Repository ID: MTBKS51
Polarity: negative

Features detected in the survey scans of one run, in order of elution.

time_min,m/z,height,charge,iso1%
16.03,783.379,1.3e1,-,-
16.04,627.437,2.9e1,-,-
16.04,153.872,2.5e1,-,-
16.05,1028.538,3.5e1,-,-
16.05,711.517,2.9e1,-,-
16.05,170.828,1.9e1,-,-
16.05,158.846,1.0e1,-,-
16.05,741.421,8.6e0,-,-
16.06,1064.785,3.8e1,-,-
16.06,168.833,1.2e1,-,-
16.07,113.924,3.0e1,-,-
16.07,943.690,1.4e1,-,-
16.07,208.825,1.4e1,-,-
16.08,782.376,2.7e1,-,-
16.08,127.874,1.7e1,-,-
16.08,218.825,1.5e1,-,-
16.08,114.931,1.4e1,-,-
16.08,222.833,1.2e1,-,-
16.08,697.493,5.9e1,-,-
16.08,904.679,4.9e1,-,-
16.08,132.870,2.4e1,-,-
16.08,713.492,2.4e1,-,-
16.08,700.516,2.2e1,-,-
16.09,219.844,4.9e1,-,-
16.09,954.613,1.6e1,-,-
16.09,1091.778,1.3e1,-,-
16.10,221.841,4.3e1,-,-
16.10,1027.559,3.7e1,-,-
16.10,874.666,2.8e1,-,-
16.10,201.803,2.3e1,-,-
16.10,637.159,1.0e1,-,-
16.11,929.691,5.0e1,-,-
16.11,713.179,2.8e1,-,-
16.11,395.252,2.8e1,-,-
16.11,681.524,2.4e1,-,-
16.11,170.833,2.1e1,-,-
16.11,845.390,2.1e1,-,-
16.11,884.685,1.8e1,-,-
16.11,339.192,1.6e1,-,-
16.12,407.269,2.2e1,-,-
16.12,577.446,1.2e1,-,-
16.13,1035.780,4.1e1,-,-
16.13,452.346,3.1e1,-,-
16.13,1026.550,4.3e1,-,-
16.13,917.672,4.2e1,-,-
16.13,899.674,2.6e1,-,-
16.13,1065.781,2.5e1,-,-
16.13,299.263,1.2e1,-,-
16.14,886.687,2.8e1,-,-
16.14,712.490,1.5e1,-,-
16.15,437.336,3.0e1,-,-
16.15,884.661,2.6e1,-,-
16.15,125.872,2.3e1,-,-
16.16,831.618,4.4e1,-,-
16.16,775.422,3.0e1,-,-
16.16,924.663,1.9e1,-,-
16.16,882.640,1.8e1,-,-
16.16,920.468,1.5e1,-,-
16.17,845.348,2.6e1,-,-
16.17,783.407,2.3e1,-,-
16.17,780.411,2.2e1,-,-
16.17,123.904,2.0e1,-,-
16.17,172.832,1.6e1,-,-
16.18,406.274,5.4e1,-,-
16.18,846.353,4.6e1,-,-
16.18,293.183,3.7e1,-,-
16.18,466.339,2.7e1,-,-
16.18,687.509,2.3e1,-,-
16.19,264.170,2.1e1,-,-
16.19,155.864,1.9e1,-,-
16.19,225.802,2.0e1,-,-
16.19,718.349,1.4e1,-,-
16.20,200.855,5.3e1,-,-
16.20,136.890,4.4e1,-,-
16.20,773.406,3.2e1,-,-
16.20,264.164,2.2e1,-,-
16.20,611.443,1.4e1,-,-
16.20,859.616,1.3e1,-,-
16.21,904.681,5.8e1,-,-
16.21,494.108,4.2e1,-,-
16.21,523.353,2.8e1,-,-
16.21,701.502,2.1e1,-,-
16.21,927.704,1.7e1,-,-
16.22,844.348,4.1e1,-,-
16.22,715.504,2.8e1,-,-
16.22,832.624,2.7e1,-,-
16.22,944.689,2.0e1,-,-
16.22,178.846,1.6e1,-,-
16.22,201.796,1.6e1,-,-
16.23,509.328,5.9e1,-,-
16.23,846.341,4.8e1,-,-
16.23,772.390,4.7e1,-,-
16.23,495.319,3.7e1,-,-
16.23,777.397,1.5e1,-,-
16.24,221.843,5.2e1,-,-
16.24,1035.782,4.7e1,-,-
16.24,899.688,3.1e1,-,-
16.24,125.897,2.2e1,-,-
16.24,127.869,2.1e1,-,-
16.24,201.856,2.1e1,-,-
16.24,913.704,1.6e1,-,-
16.24,930.708,4.0e1,-,-
16.24,681.518,2.8e1,-,-
16.24,123.899,2.6e1,-,-
16.24,714.494,2.4e1,-,-
16.24,931.683,2.3e1,-,-
16.24,172.829,1.3e1,-,-
16.25,686.520,5.7e1,-,-
16.25,543.444,3.6e1,-,-
16.25,871.640,2.1e1,-,-
16.25,141.871,1.8e1,-,-
16.25,178.837,1.5e1,-,-
16.26,575.438,5.2e1,-,-
16.26,494.100,4.3e1,-,-
16.26,914.671,1.5e1,-,-
16.26,493.100,1.2e1,-,-
16.27,1021.754,2.1e1,-,-
16.27,1007.723,2.1e1,-,-
16.27,803.543,1.4e1,-,-
16.28,437.342,4.2e1,-,-
16.28,1028.526,3.4e1,-,-
16.28,479.341,3.0e1,-,-
16.28,700.510,2.7e1,-,-
16.28,671.513,2.2e1,-,-
16.28,203.830,1.5e1,-,-
16.28,710.352,1.0e1,-,-
16.29,325.190,2.3e1,-,-
16.29,770.407,1.7e1,-,-
16.29,485.281,5.2e1,-,-
16.29,917.668,5.2e1,-,-
16.29,113.923,3.6e1,-,-
16.29,496.098,1.7e1,-,-
16.30,741.458,3.8e1,-,-
16.30,886.672,3.3e1,-,-
16.30,1049.753,1.8e1,-,-
16.30,819.561,1.2e1,-,-
16.31,699.507,5.0e1,-,-
16.31,125.930,2.2e1,-,-
16.31,933.690,1.9e1,-,-
16.31,805.633,1.7e1,-,-
16.32,164.835,5.0e1,-,-
16.32,482.330,3.7e1,-,-
16.32,889.703,3.2e1,-,-
16.32,727.513,3.0e1,-,-
16.32,939.666,2.2e1,-,-
16.32,845.343,1.7e1,-,-
16.33,200.854,5.5e1,-,-
16.33,1026.542,5.0e1,-,-
16.33,1028.553,4.3e1,-,-
16.33,454.331,1.9e1,-,-
16.33,176.842,1.5e1,-,-
16.33,1030.544,1.2e1,-,-
16.33,867.648,1.0e1,-,-
16.34,101.931,3.8e1,-,-
16.34,670.519,3.7e1,-,-
16.34,698.519,3.4e1,-,-
16.34,395.261,2.9e1,-,-
16.34,135.894,2.4e1,-,-
16.34,844.365,2.2e1,-,-
16.35,874.667,6.0e1,-,-
16.35,811.377,3.8e1,-,-
16.35,1027.560,3.3e1,-,-
16.35,1042.563,2.1e1,-,-
16.35,970.485,1.9e1,-,-
16.35,691.549,1.4e1,-,-
16.35,670.508,3.2e1,-,-
16.35,925.239,2.3e1,-,-
16.35,871.651,2.2e1,-,-
16.35,923.682,2.0e1,-,-
16.35,813.374,1.9e1,-,-
16.35,890.676,1.7e1,-,-
16.35,1041.564,1.5e1,-,-
16.36,575.433,4.8e1,-,-
16.36,492.107,4.6e1,-,-
16.36,153.870,2.9e1,-,-
16.36,900.680,2.6e1,-,-
16.36,125.926,2.1e1,-,-
16.36,537.379,2.0e1,-,-
16.36,543.436,1.5e1,-,-
16.37,127.873,1.8e1,-,-
16.37,170.834,1.7e1,-,-
16.38,134.861,4.1e1,-,-
16.38,846.620,3.9e1,-,-
16.38,1027.542,3.6e1,-,-
16.38,806.602,1.7e1,-,-
16.38,756.493,1.4e1,-,-
16.38,172.831,1.3e1,-,-
16.39,221.844,5.2e1,-,-
16.39,656.490,4.3e1,-,-
16.39,933.669,2.3e1,-,-
16.39,141.869,2.2e1,-,-
16.39,223.836,1.9e1,-,-
16.39,339.204,1.6e1,-,-
16.40,781.632,1.6e1,-,-
16.40,453.332,3.5e1,-,-
16.40,135.900,1.7e1,-,-
16.40,1020.726,1.6e1,-,-
16.40,114.932,1.3e1,-,-
16.41,832.612,2.2e1,-,-
16.42,200.858,5.0e1,-,-
